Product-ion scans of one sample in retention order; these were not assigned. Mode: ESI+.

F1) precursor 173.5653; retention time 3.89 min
mz:
62.923, 64.920, 89.051, 70.058, 77.031, 79.046, 91.045, 67.047, 73.021, 87.035
relative abundance:
100, 44, 34, 28, 28, 24, 21, 21, 19, 18

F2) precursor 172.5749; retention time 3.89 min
mz:
62.928, 64.927, 70.065, 89.059, 67.053, 77.038, 87.043, 79.054, 91.054, 81.069
relative abundance:
100, 44, 44, 42, 25, 24, 22, 21, 20, 18

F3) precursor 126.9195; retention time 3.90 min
mz:
62.929, 64.926, 89.059, 70.065, 77.038, 91.053, 67.054, 87.043, 79.054, 73.028
relative abundance:
100, 43, 42, 42, 32, 26, 24, 21, 21, 17

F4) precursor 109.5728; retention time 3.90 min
mz:
62.929, 70.065, 89.059, 64.927, 77.038, 67.054, 91.054, 79.054, 81.069, 87.044
relative abundance:
100, 56, 48, 42, 33, 26, 25, 22, 21, 21

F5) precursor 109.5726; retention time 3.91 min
mz:
62.929, 89.060, 70.065, 64.927, 77.038, 91.054, 67.053, 87.043, 81.069, 71.048
relative abundance:
100, 58, 53, 44, 32, 23, 22, 20, 19, 18

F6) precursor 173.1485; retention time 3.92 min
mz:
62.929, 70.065, 89.059, 64.927, 77.038, 87.044, 79.054, 67.054, 69.070, 81.069
relative abundance:
100, 49, 46, 43, 34, 28, 21, 21, 17, 17

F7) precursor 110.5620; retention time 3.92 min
mz:
62.929, 70.065, 64.927, 89.059, 77.038, 67.053, 91.053, 81.070, 88.075, 79.054
relative abundance:
100, 56, 42, 39, 30, 24, 23, 19, 19, 19

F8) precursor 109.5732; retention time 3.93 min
mz:
62.929, 70.065, 89.059, 64.927, 91.054, 77.038, 88.075, 81.069, 67.054, 95.084
relative abundance:
100, 63, 50, 45, 24, 22, 20, 20, 16, 15

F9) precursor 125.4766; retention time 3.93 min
mz:
62.928, 70.065, 89.059, 64.927, 77.038, 67.054, 88.075, 87.043, 81.069, 79.054
relative abundance:
100, 56, 50, 37, 29, 27, 20, 19, 19, 19

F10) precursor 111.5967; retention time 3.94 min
mz:
62.929, 70.065, 64.927, 89.059, 77.038, 67.054, 88.074, 91.054, 69.070, 87.044
relative abundance:
100, 53, 44, 38, 35, 29, 25, 25, 21, 17

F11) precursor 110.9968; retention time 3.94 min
mz:
62.929, 70.065, 89.059, 64.926, 77.038, 91.054, 67.054, 87.044, 79.054, 88.075
relative abundance:
100, 55, 41, 33, 32, 26, 25, 24, 21, 20

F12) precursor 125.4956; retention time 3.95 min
mz:
62.928, 70.065, 89.059, 64.927, 77.038, 91.053, 79.054, 88.075, 67.054, 87.043
relative abundance:
100, 58, 49, 40, 29, 27, 23, 20, 20, 17

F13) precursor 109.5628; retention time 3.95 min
mz:
62.923, 70.059, 89.051, 64.921, 77.031, 91.045, 67.048, 81.062, 79.046, 87.036
relative abundance:
100, 45, 45, 40, 31, 27, 25, 19, 19, 18

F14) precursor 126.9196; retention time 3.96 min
mz:
62.929, 70.065, 89.059, 64.927, 67.053, 77.038, 88.075, 91.054, 79.054, 87.043
relative abundance:
100, 44, 40, 39, 22, 22, 20, 19, 19, 16

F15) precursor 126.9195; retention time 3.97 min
mz:
62.929, 64.927, 89.059, 70.065, 79.054, 67.054, 81.069, 77.038, 91.053, 69.069
relative abundance:
100, 43, 40, 36, 24, 22, 20, 20, 19, 17

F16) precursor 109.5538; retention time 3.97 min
mz:
62.929, 70.065, 64.926, 89.059, 77.038, 67.054, 81.069, 87.044, 91.053, 88.074
relative abundance:
100, 48, 41, 41, 30, 28, 23, 22, 19, 17

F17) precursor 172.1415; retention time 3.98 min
mz:
62.928, 70.065, 64.927, 89.059, 77.038, 67.054, 91.054, 81.069, 79.054, 88.075
relative abundance:
100, 60, 50, 49, 32, 30, 28, 28, 22, 22

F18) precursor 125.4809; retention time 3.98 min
mz:
62.928, 70.065, 89.059, 64.926, 77.038, 67.054, 91.054, 119.085, 79.054, 87.043
relative abundance:
100, 67, 65, 48, 44, 36, 29, 25, 24, 23

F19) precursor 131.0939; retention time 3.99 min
mz:
62.929, 70.064, 119.085, 89.059, 64.926, 88.075, 67.054, 107.085, 79.054, 87.044
relative abundance:
100, 65, 52, 43, 43, 29, 29, 25, 24, 24

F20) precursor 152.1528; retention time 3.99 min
mz:
119.085, 62.929, 70.065, 89.059, 64.927, 107.085, 91.053, 77.038, 87.044, 88.075
relative abundance:
100, 95, 74, 45, 36, 34, 30, 29, 27, 24

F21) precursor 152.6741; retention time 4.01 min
mz:
119.085, 107.085, 62.929, 70.065, 91.054, 89.059, 135.079, 64.927, 69.033, 77.038
relative abundance:
100, 38, 28, 20, 18, 15, 12, 12, 12, 11

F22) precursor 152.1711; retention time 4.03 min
mz:
119.085, 107.085, 91.054, 62.929, 70.064, 64.927, 69.033, 120.088, 89.059, 135.079
relative abundance:
100, 36, 20, 18, 11, 10, 10, 9, 9, 9

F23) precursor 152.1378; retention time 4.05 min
mz:
119.073, 107.074, 91.045, 62.923, 135.066, 69.026, 120.076, 89.051, 64.920, 70.058
relative abundance:
100, 34, 17, 13, 10, 9, 8, 7, 6, 5

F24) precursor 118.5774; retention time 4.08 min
mz:
107.085, 91.054, 62.928, 69.033, 89.059, 70.065, 64.927, 77.038, 79.053, 105.069
relative abundance:
100, 44, 43, 28, 23, 19, 19, 17, 15, 13

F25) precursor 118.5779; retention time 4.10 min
mz:
70.065, 62.928, 107.085, 89.060, 91.054, 64.927, 88.075, 77.038, 79.054, 67.053
relative abundance:
100, 96, 58, 51, 38, 36, 33, 31, 24, 23

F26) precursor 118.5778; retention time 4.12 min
mz:
70.065, 62.929, 89.059, 64.927, 77.038, 88.075, 91.054, 79.054, 107.085, 67.054
relative abundance:
100, 85, 45, 34, 29, 25, 22, 19, 19, 18

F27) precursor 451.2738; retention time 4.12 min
mz:
70.065, 62.929, 89.059, 64.927, 119.085, 91.054, 88.075, 77.038, 107.085, 73.028
relative abundance:
100, 98, 46, 37, 33, 29, 27, 26, 20, 19

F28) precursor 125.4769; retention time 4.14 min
mz:
70.065, 62.929, 89.059, 64.927, 77.038, 79.054, 67.054, 91.053, 73.028, 81.069
relative abundance:
100, 98, 69, 43, 31, 24, 24, 23, 22, 21

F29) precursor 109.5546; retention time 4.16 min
mz:
70.065, 62.929, 89.059, 64.927, 88.075, 77.038, 91.054, 67.054, 81.069, 79.054
relative abundance:
100, 85, 48, 38, 31, 24, 20, 19, 15, 14

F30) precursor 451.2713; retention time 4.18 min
mz:
62.929, 70.065, 89.059, 64.927, 77.038, 88.075, 87.043, 73.028, 91.054, 79.054
relative abundance:
100, 90, 60, 40, 34, 30, 26, 25, 24, 22

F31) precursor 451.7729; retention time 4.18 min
mz:
70.065, 62.929, 89.059, 64.927, 88.075, 77.038, 67.054, 73.028, 87.043, 91.053
relative abundance:
100, 93, 65, 36, 36, 30, 28, 25, 20, 20

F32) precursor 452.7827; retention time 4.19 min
mz:
62.929, 70.065, 89.059, 64.927, 88.075, 73.028, 77.038, 67.054, 87.043, 79.054
relative abundance:
100, 87, 58, 45, 29, 25, 25, 24, 23, 22

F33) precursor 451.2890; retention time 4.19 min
mz:
62.929, 70.065, 89.059, 64.927, 88.075, 77.038, 91.053, 87.044, 67.054, 133.085
relative abundance:
100, 77, 52, 34, 26, 25, 21, 21, 20, 20

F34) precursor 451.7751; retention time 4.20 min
mz:
62.928, 70.065, 89.059, 64.927, 88.075, 77.038, 87.043, 67.054, 91.054, 73.028
relative abundance:
100, 86, 65, 44, 33, 29, 28, 24, 23, 21

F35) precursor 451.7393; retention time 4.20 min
mz:
62.924, 70.059, 89.052, 64.922, 73.022, 67.048, 87.037, 133.075, 77.032, 91.046
relative abundance:
100, 67, 54, 46, 29, 29, 26, 24, 23, 21

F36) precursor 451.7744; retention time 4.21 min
mz:
62.929, 89.060, 70.065, 64.926, 88.075, 77.038, 73.028, 67.054, 79.053, 133.085
relative abundance:
100, 65, 54, 41, 36, 30, 28, 25, 21, 21

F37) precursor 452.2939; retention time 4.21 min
mz:
62.928, 89.059, 70.065, 64.927, 73.028, 88.075, 77.038, 91.054, 67.053, 87.044
relative abundance:
100, 62, 54, 43, 28, 27, 27, 26, 22, 21

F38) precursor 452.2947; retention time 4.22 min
mz:
62.929, 89.059, 70.065, 64.926, 77.038, 73.028, 88.075, 79.054, 67.054, 87.043
relative abundance:
100, 60, 53, 39, 36, 27, 26, 22, 22, 22

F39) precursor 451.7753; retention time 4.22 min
mz:
62.929, 89.059, 64.927, 70.065, 77.038, 88.075, 73.028, 87.044, 67.054, 91.054
relative abundance:
100, 61, 43, 39, 32, 26, 26, 25, 25, 23

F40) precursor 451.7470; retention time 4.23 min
mz:
62.922, 89.050, 70.058, 64.920, 77.030, 87.034, 67.047, 73.020, 81.061, 79.046
relative abundance:
100, 65, 48, 42, 35, 32, 24, 22, 22, 20

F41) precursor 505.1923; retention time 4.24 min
mz:
62.928, 89.059, 64.927, 70.065, 77.038, 133.085, 67.054, 87.043, 91.054, 79.054
relative abundance:
100, 80, 46, 44, 29, 26, 25, 23, 23, 23

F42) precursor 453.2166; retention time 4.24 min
mz:
62.929, 89.059, 70.065, 64.927, 77.038, 67.054, 87.043, 73.028, 79.053, 88.075
relative abundance:
100, 73, 44, 41, 33, 31, 29, 27, 25, 24

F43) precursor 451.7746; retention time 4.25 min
mz:
62.929, 89.059, 64.926, 70.065, 87.043, 73.028, 77.038, 67.054, 133.086, 91.054
relative abundance:
100, 50, 36, 34, 24, 23, 20, 18, 17, 17

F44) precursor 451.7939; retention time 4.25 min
mz:
62.928, 89.059, 64.926, 77.038, 70.065, 73.028, 67.054, 87.044, 91.053, 81.070
relative abundance:
100, 73, 47, 39, 36, 33, 29, 24, 24, 21

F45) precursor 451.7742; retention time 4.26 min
mz:
62.929, 89.059, 64.927, 70.065, 87.043, 67.053, 73.028, 77.038, 88.075, 91.054
relative abundance:
100, 66, 43, 35, 34, 27, 27, 26, 20, 19

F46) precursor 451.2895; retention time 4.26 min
mz:
62.929, 89.059, 64.927, 70.065, 77.038, 87.043, 91.054, 67.054, 73.028, 81.069
relative abundance:
100, 64, 35, 31, 28, 25, 25, 23, 21, 19

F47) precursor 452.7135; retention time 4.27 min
mz:
62.929, 89.059, 64.927, 77.038, 70.065, 73.028, 87.043, 91.054, 67.054, 79.054
relative abundance:
100, 58, 45, 35, 33, 26, 24, 23, 23, 23

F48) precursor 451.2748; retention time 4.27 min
mz:
62.929, 89.059, 70.065, 64.927, 91.054, 77.038, 67.054, 73.028, 87.044, 133.085
relative abundance:
100, 61, 44, 39, 24, 23, 22, 22, 20, 19

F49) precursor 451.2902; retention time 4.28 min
mz:
62.929, 89.059, 77.038, 67.054, 70.064, 64.927, 87.043, 73.027, 91.054, 69.070
relative abundance:
100, 63, 37, 33, 33, 31, 28, 24, 24, 21

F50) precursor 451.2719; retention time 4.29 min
mz:
62.928, 89.059, 64.927, 77.038, 67.054, 87.043, 73.028, 70.064, 91.053, 133.086
relative abundance:
100, 86, 38, 33, 31, 26, 26, 26, 25, 24

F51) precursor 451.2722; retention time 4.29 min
mz:
62.929, 89.059, 64.927, 70.065, 77.038, 67.053, 79.054, 91.054, 87.044, 133.085
relative abundance:
100, 82, 46, 39, 35, 28, 26, 25, 22, 22

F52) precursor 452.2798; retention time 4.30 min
mz:
62.929, 89.059, 64.927, 77.038, 67.054, 87.044, 70.065, 73.028, 91.053, 133.086
relative abundance:
100, 70, 43, 42, 32, 29, 28, 24, 23, 22

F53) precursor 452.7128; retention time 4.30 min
mz:
62.929, 89.059, 64.927, 70.065, 87.044, 77.037, 73.028, 67.053, 81.069, 91.053
relative abundance:
100, 84, 45, 38, 28, 27, 25, 25, 24, 23

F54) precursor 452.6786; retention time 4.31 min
mz:
62.923, 89.052, 64.921, 70.059, 91.046, 77.031, 87.037, 67.048, 73.021, 133.075
relative abundance:
100, 61, 38, 34, 28, 26, 23, 20, 18, 17

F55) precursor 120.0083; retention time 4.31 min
mz:
62.923, 89.051, 64.921, 77.031, 70.058, 67.047, 81.062, 73.022, 87.036, 93.061
relative abundance:
100, 69, 37, 29, 26, 24, 24, 23, 20, 18

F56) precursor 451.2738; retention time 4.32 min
mz:
62.928, 89.059, 64.927, 77.038, 87.043, 70.065, 67.054, 73.028, 91.054, 133.085
relative abundance:
100, 59, 48, 29, 28, 27, 24, 22, 22, 21

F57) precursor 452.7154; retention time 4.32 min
mz:
62.929, 89.059, 64.927, 77.038, 91.053, 87.043, 73.028, 70.065, 133.085, 79.054
relative abundance:
100, 74, 40, 34, 26, 23, 21, 20, 20, 19

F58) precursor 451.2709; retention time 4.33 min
mz:
62.929, 89.059, 64.927, 77.038, 81.069, 70.065, 87.043, 67.054, 73.028, 69.069
relative abundance:
100, 76, 51, 37, 31, 28, 27, 26, 24, 22

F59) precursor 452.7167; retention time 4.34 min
mz:
62.929, 89.060, 64.927, 87.044, 77.038, 67.054, 70.065, 73.028, 69.070, 79.054
relative abundance:
100, 64, 41, 25, 25, 23, 21, 19, 18, 18

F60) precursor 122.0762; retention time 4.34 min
mz:
62.929, 89.059, 64.927, 77.038, 91.053, 70.065, 79.054, 73.028, 67.053, 87.044
relative abundance:
100, 72, 46, 29, 26, 26, 22, 22, 20, 18

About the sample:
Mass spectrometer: 6540 Q-TOF LC/MS
Preparation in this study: Purified toxin standards analysed by reverse-phase LC-MS/MS on an Agilent 6540 Q-TOF.
Sample: run type: standard; material: azaspiracid AZA-6
Project: MetaboLights MTBLS599 - GNPS Marine toxins spectral database for dereplication purpose
